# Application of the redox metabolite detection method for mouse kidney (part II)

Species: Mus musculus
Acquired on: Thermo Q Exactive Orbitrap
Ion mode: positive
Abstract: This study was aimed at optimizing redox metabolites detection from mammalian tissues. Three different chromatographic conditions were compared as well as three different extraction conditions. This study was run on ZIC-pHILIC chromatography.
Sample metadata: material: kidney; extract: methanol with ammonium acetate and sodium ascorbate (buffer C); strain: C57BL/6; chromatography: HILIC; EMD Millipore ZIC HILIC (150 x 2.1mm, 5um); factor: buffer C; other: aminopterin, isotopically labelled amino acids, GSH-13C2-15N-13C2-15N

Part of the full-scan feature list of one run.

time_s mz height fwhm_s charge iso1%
438 187.108 3.1e5 18 - -
438 310.176 3.0e5 22 - -
438 116.066 2.5e5 19 - -
438 260.197 1.7e5 27 - -
438 378.139 1.6e5 18 - -
438 376.153 9.2e4 16 - -
438 166.086 8.1e4 36 - -
438 824.117 8.0e4 7 - -
438 388.154 7.3e4 22 - -
438 345.015 7.2e4 7 - -
439 116.074 3.5e5 13 - -
439 176.128 1.9e5 24 - -
439 285.058 1.6e5 24 - -
439 162.040 1.3e5 24 - -
439 431.250 1.1e5 27 - -
439 119.034 8.1e4 15 - -
441 257.124 5.1e5 31 - -
441 242.124 4.4e5 18 - -
441 246.001 3.4e5 24 - -
441 457.112 2.9e5 18 - -
441 144.029 2.5e5 25 - -
441 269.080 1.8e5 25 - -
441 379.153 1.8e5 15 - -
441 327.158 1.6e5 19 - -
441 323.108 1.3e5 15 - -
441 310.114 9.0e4 18 - -
441 824.149 7.7e4 15 - -
441 169.122 7.3e4 25 - -
442 240.109 8.9e5 19 1 7
442 90.091 6.1e5 22 - -
442 116.075 4.5e5 19 1 16
442 308.091 3.3e5 41 - -
442 416.146 3.1e5 18 - -
442 307.113 2.1e5 24 - -
442 258.110 1.6e5 15 - -
442 384.152 1.1e5 13 - -
442 354.202 9.4e4 21 - -
442 139.018 7.1e4 42 - -
444 115.123 1.8e5 90 - -
444 241.117 1.7e5 28 - -
444 314.161 1.6e5 22 - -
444 219.097 1.5e5 18 - -
444 276.107 1.3e5 16 - -
444 277.175 1.1e5 31 - -
444 241.129 1.0e5 21 - -
444 389.119 1.0e5 21 - -
444 218.102 7.2e4 15 - -
444 432.120 7.1e4 7 - -
444 167.107 7.0e4 31 - -
445 206.045 9.5e5 19 1 14
445 121.081 2.9e5 18 - -
445 225.087 2.8e5 19 - -
445 206.102 2.0e5 18 - -
445 146.118 2.0e5 18 - -
445 337.160 1.5e5 21 - -
445 252.009 1.2e5 18 - -
445 295.128 1.1e5 18 - -
445 182.072 9.9e4 10 - -
445 228.086 9.8e4 24 - -
445 215.139 8.5e4 15 - -
445 270.217 8.4e4 59 - -
445 867.190 8.1e4 18 - -
447 304.150 6.5e5 16 1 14
447 75.076 2.1e5 16 - -
447 504.728 1.6e5 13 2 60
447 219.019 7.8e4 12 - -
447 245.113 7.3e4 10 - -
448 171.113 9.0e5 102 - -
448 199.092 2.7e5 19 - -
448 273.108 1.9e5 27 - -
448 400.146 1.8e5 16 - -
448 276.126 1.7e5 15 - -
448 326.132 1.5e5 18 - -
448 116.037 1.4e5 18 - -
448 116.077 1.3e5 15 - -
448 341.182 1.3e5 27 - -
448 226.045 1.3e5 13 - -
448 328.197 1.2e5 22 - -
448 610.092 1.0e5 13 - -
448 286.149 9.6e4 12 - -
448 416.373 9.1e4 88 - -
448 318.166 7.7e4 27 - -
448 196.133 7.4e4 10 - -
448 273.144 7.3e4 21 - -
450 588.110 6.7e5 15 1 22
450 155.043 5.1e5 18 - -
450 291.105 4.6e5 15 - -
450 90.055 3.9e5 18 - -
450 178.119 2.5e5 18 - -
450 277.199 2.2e5 115 - -
450 273.217 1.6e5 18 - -
450 255.008 1.6e5 27 - -
450 390.223 1.0e5 15 - -
450 115.964 9.9e4 18 - -
450 116.079 9.9e4 9 - -
450 305.170 9.4e4 19 - -
450 370.153 9.2e4 12 - -
450 294.139 8.2e4 10 - -
451 123.044 5.9e5 21 - -
451 175.058 3.9e5 18 - -
451 147.044 3.2e5 21 - -
451 203.139 2.5e5 16 - -
451 323.039 1.8e5 19 - -
451 191.105 1.5e5 16 - -
451 227.079 1.4e5 15 - -
451 159.065 1.3e5 15 - -
451 169.133 8.1e4 16 - -
453 153.041 3.8e5 18 - -
453 211.105 3.2e5 16 - -
453 174.085 2.3e5 21 - -
453 145.099 1.8e5 21 - -
453 183.078 1.3e5 30 - -
453 251.988 1.0e5 21 - -
453 450.023 1.0e5 18 - -
454 285.083 5.6e5 19 - -
454 293.135 4.5e5 22 - -
454 330.141 3.5e5 16 - -
454 119.049 2.7e5 21 - -
454 152.071 1.8e5 21 - -
454 163.075 1.6e5 95 - -
454 188.176 1.6e5 62 - -
454 170.100 1.4e5 12 - -
454 182.090 1.2e5 7 - -
454 345.177 1.1e5 16 - -
454 126.091 9.7e4 18 - -
454 466.157 7.7e4 13 - -
454 425.239 7.7e4 9 - -
456 236.014 6.5e5 22 - -
456 241.154 6.2e5 22 1 16
456 334.186 5.8e5 15 1 18
456 307.065 5.7e5 18 1 11
456 302.159 4.3e5 18 1 20
456 210.089 2.0e5 16 - -
456 176.029 1.0e5 16 - -
456 258.133 9.5e4 19 - -
456 379.121 9.0e4 19 - -
457 118.123 6.5e5 24 - -
457 402.169 3.2e5 16 - -
457 213.123 2.9e5 22 - -
457 420.198 2.6e5 28 - -
457 230.006 2.2e5 28 - -
457 233.149 1.6e5 18 - -
457 134.081 1.1e5 13 - -
457 218.987 9.8e4 13 - -
457 182.073 9.7e4 9 - -
457 267.137 9.3e4 13 - -
457 188.103 7.8e4 12 - -
457 121.065 7.5e4 30 - -
459 291.118 8.0e5 16 1 14
459 214.118 7.4e5 22 1 10
459 100.076 1.2e5 39 - -
459 313.100 8.7e4 10 - -
460 269.149 1.1e6 16 1 12
460 292.046 4.9e5 15 - -
460 218.113 4.2e5 18 - -
460 318.155 1.2e5 9 - -
460 175.043 1.1e5 90 - -
460 171.099 9.8e4 21 - -
460 144.078 7.9e4 12 - -
460 308.020 7.8e4 12 - -
460 236.038 7.1e4 10 - -
461 314.182 6.3e5 19 1 16
461 260.160 4.3e5 18 1 17
461 198.043 7.3e4 27 - -
463 276.144 6.0e5 16 - -
463 231.170 3.9e5 15 - -
463 327.068 1.5e5 13 - -
463 412.182 1.2e5 16 - -
463 372.066 8.8e4 15 - -
464 224.058 6.6e5 19 - -
464 331.161 3.1e5 12 - -
464 230.102 3.0e5 16 - -
464 189.087 2.8e5 13 - -
464 303.154 1.6e5 9 - -
464 247.166 9.0e4 13 - -
466 144.065 8.2e5 15 - -
466 122.081 4.6e5 19 - -
466 242.114 3.5e5 18 - -
466 214.180 1.2e5 90 - -
467 132.102 7.1e5 22 - -
467 366.133 6.0e5 13 - -
467 242.065 3.2e5 13 - -
467 246.108 3.0e5 12 - -
467 281.080 2.6e5 15 - -
467 235.129 2.4e5 7 - -
467 256.137 2.0e5 16 - -
467 243.145 1.8e5 15 - -
467 530.275 1.4e5 12 - -
469 261.054 8.1e5 13 - -
469 238.092 2.6e5 13 - -
469 266.111 2.1e5 9 - -
469 260.149 2.0e5 10 - -
469 409.182 1.6e5 36 - -
469 332.144 1.6e5 9 - -
469 334.161 1.4e5 7 - -
470 248.124 8.2e5 25 - -
470 262.128 2.9e5 19 - -
470 423.012 2.1e5 12 - -
470 255.118 2.1e5 15 - -
472 220.081 8.0e5 19 - -
